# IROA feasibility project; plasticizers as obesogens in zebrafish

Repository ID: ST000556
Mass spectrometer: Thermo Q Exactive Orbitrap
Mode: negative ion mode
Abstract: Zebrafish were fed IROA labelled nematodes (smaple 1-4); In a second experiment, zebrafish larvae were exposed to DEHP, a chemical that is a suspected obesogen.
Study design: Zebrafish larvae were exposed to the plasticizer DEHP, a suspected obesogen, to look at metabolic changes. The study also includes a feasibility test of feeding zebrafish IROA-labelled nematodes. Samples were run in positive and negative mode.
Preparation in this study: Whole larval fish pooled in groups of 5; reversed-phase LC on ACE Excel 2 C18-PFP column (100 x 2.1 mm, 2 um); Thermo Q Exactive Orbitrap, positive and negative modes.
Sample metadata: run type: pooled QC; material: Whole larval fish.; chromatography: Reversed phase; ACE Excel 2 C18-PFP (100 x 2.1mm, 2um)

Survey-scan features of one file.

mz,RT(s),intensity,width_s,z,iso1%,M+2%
276.001,468,3.8e5,2,1,11,8
316.084,468,8.5e4,2,1,12,-
199.059,468,1.6e5,3,-,-,-
248.960,468,7.5e4,13,-,-,-
129.019,469,2.4e5,2,1,5,-
301.089,469,1.6e5,2,1,13,-
261.007,469,4.4e5,2,1,10,4
218.997,470,8.5e4,3,-,-,-
201.077,471,1.9e5,2,1,9,-
300.018,471,1.7e5,2,1,12,-
184.097,471,1.0e5,2,-,-,-
228.981,471,3.8e5,2,1,8,4
241.120,471,3.3e5,2,1,12,-
230.997,471,3.0e5,2,1,8,-
203.092,471,6.9e4,3,-,-,-
243.018,472,3.3e5,2,1,8,-
249.035,472,1.8e5,2,1,11,-
97.065,472,1.1e5,2,-,-,-
341.122,472,1.1e5,2,1,15,-
311.005,472,8.7e4,2,-,-,-
233.013,472,8.7e4,2,-,-,-
227.054,472,8.2e4,2,-,-,-
115.076,472,7.2e4,2,-,-,-
158.082,472,2.7e5,2,-,-,-
92.025,472,6.7e4,2,-,-,-
183.066,473,1.8e5,2,1,13,-
189.113,473,1.6e5,2,1,11,-
85.004,474,3.4e5,32,-,-,-
125.061,474,7.6e4,2,-,-,-
169.051,474,7.0e4,2,-,-,-
265.085,475,2.9e5,2,1,14,32
275.023,475,2.1e5,2,-,-,-
337.175,475,1.5e5,2,1,14,-
215.092,475,1.3e5,3,1,10,-
359.066,475,1.0e5,2,1,15,-
211.083,475,6.7e4,2,-,-,-
227.002,475,3.2e5,2,1,11,4
190.051,475,2.6e5,2,1,11,-
408.165,475,1.4e5,2,1,26,-
430.147,475,7.9e4,2,1,24,-
203.001,475,2.0e5,2,1,9,7
263.028,475,1.2e5,2,-,-,-
238.006,475,8.7e4,2,1,14,-
236.009,476,2.6e5,2,-,-,-
214.027,476,1.1e5,2,1,15,33
230.997,476,9.6e4,2,-,-,-
92.025,476,7.0e4,5,-,-,-
379.091,476,4.4e5,2,1,20,4
137.024,476,3.7e5,2,-,-,-
308.008,476,3.3e5,2,1,13,-
357.109,476,3.3e5,2,1,21,-
290.029,476,9.4e4,2,1,8,22
375.995,476,7.6e4,2,1,17,-
254.016,476,6.6e4,2,-,-,-
160.842,476,2.2e5,2,-,-,-
162.839,476,1.9e5,2,-,-,-
314.026,476,1.7e5,2,1,16,-
178.300,476,8.0e4,1,-,-,-
464.142,477,1.1e5,2,1,26,-
181.050,477,1.8e5,2,-,-,-
189.114,477,1.4e5,2,1,12,-
127.076,477,1.1e5,2,-,-,-
92.007,477,8.6e4,14,-,-,-
119.050,477,6.6e4,2,-,-,-
353.098,477,1.1e5,2,1,14,7
527.213,477,9.6e4,1,1,33,-
321.062,477,8.1e4,2,1,18,30
397.172,477,6.6e4,2,1,20,-
145.061,477,2.4e5,2,1,5,-
393.061,477,1.2e5,2,1,22,-
399.078,477,1.0e5,2,1,16,-
243.171,478,2.1e5,2,1,13,-
169.992,478,1.8e5,2,1,7,6
261.007,478,1.7e5,2,1,12,-
239.998,478,8.0e4,2,-,-,-
157.050,478,7.4e4,2,-,-,-
126.002,478,1.4e5,2,-,-,-
239.090,478,1.6e5,2,1,12,-
199.058,479,2.0e5,3,1,8,-
143.071,479,7.4e4,3,-,-,-
366.061,479,7.1e4,2,1,24,-
83.050,479,3.5e5,2,1,3,-
233.013,479,2.4e5,2,1,9,-
333.050,479,1.2e5,2,1,8,-
438.083,479,1.3e5,2,1,21,-
239.070,479,8.3e4,2,-,-,-
127.040,479,7.7e4,2,-,-,-
183.066,479,7.3e4,3,-,-,-
339.068,479,6.9e4,3,-,-,-
245.012,480,3.7e5,2,1,12,-
160.842,480,2.6e5,2,-,-,-
162.839,480,2.5e5,2,-,-,-
142.066,480,2.2e5,2,-,-,-
291.135,480,2.0e5,2,1,17,-
210.995,480,1.7e5,3,-,-,-
425.011,480,1.2e5,2,1,23,-
167.071,480,1.2e5,2,-,-,-
458.140,480,1.0e5,2,1,27,-
291.959,480,8.7e4,2,-,-,-
164.836,480,8.4e4,2,-,-,-
